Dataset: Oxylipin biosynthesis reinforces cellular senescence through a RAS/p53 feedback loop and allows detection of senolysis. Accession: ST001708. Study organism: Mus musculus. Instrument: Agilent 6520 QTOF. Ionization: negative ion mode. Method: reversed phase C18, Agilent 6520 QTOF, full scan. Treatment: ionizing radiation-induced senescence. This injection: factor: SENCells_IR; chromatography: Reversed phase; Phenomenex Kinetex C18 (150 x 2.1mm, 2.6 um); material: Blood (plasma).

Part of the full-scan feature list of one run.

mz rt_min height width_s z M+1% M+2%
621.486 25.57 1.2e3 13 - - -
473.306 25.57 9.3e2 9 - - -
407.331 25.57 8.5e2 10 - - -
825.622 25.57 8.4e2 14 - - -
221.156 25.59 1.8e3 17 - - -
81.036 25.59 1.5e3 61 - - -
503.358 25.61 2.1e3 20 1 43 -
555.363 25.61 1.8e3 12 - - -
839.572 25.61 1.6e3 12 - - -
934.565 25.61 1.5e3 48 - - -
209.114 25.61 9.7e2 7 - - -
463.372 25.61 9.2e2 11 - - -
179.108 25.62 1.5e3 24 - - -
509.415 25.62 1.2e3 9 - - -
381.326 25.64 1.7e3 11 - - -
84.012 25.64 1.2e3 43 - - -
157.050 25.64 1.1e3 11 - - -
173.082 25.64 9.4e2 11 - - -
593.490 25.66 1.6e3 26 - - -
750.534 25.66 1.5e3 20 - - -
496.435 25.66 1.2e3 7 - - -
899.569 25.66 1.1e3 24 - - -
693.538 25.66 1.1e3 6 - - -
369.299 25.66 1.1e3 13 - - -
194.988 25.66 1.0e3 6 - - -
1064.808 25.66 1.0e3 19 - - -
211.134 25.67 1.8e3 7 - - -
286.275 25.67 1.6e3 11 - - -
643.564 25.67 1.3e3 9 - - -
165.090 25.67 1.3e3 12 - - -
747.591 25.67 1.1e3 19 - - -
443.345 25.67 9.1e2 7 - - -
719.539 25.67 9.0e2 15 - - -
490.330 25.69 2.0e3 15 - - -
329.279 25.69 1.7e3 21 - - -
339.254 25.69 1.4e3 10 - - -
125.024 25.69 8.7e2 55 - - -
844.527 25.71 1.7e3 15 - - -
843.525 25.71 1.6e3 25 - - -
850.479 25.71 1.5e3 21 - - -
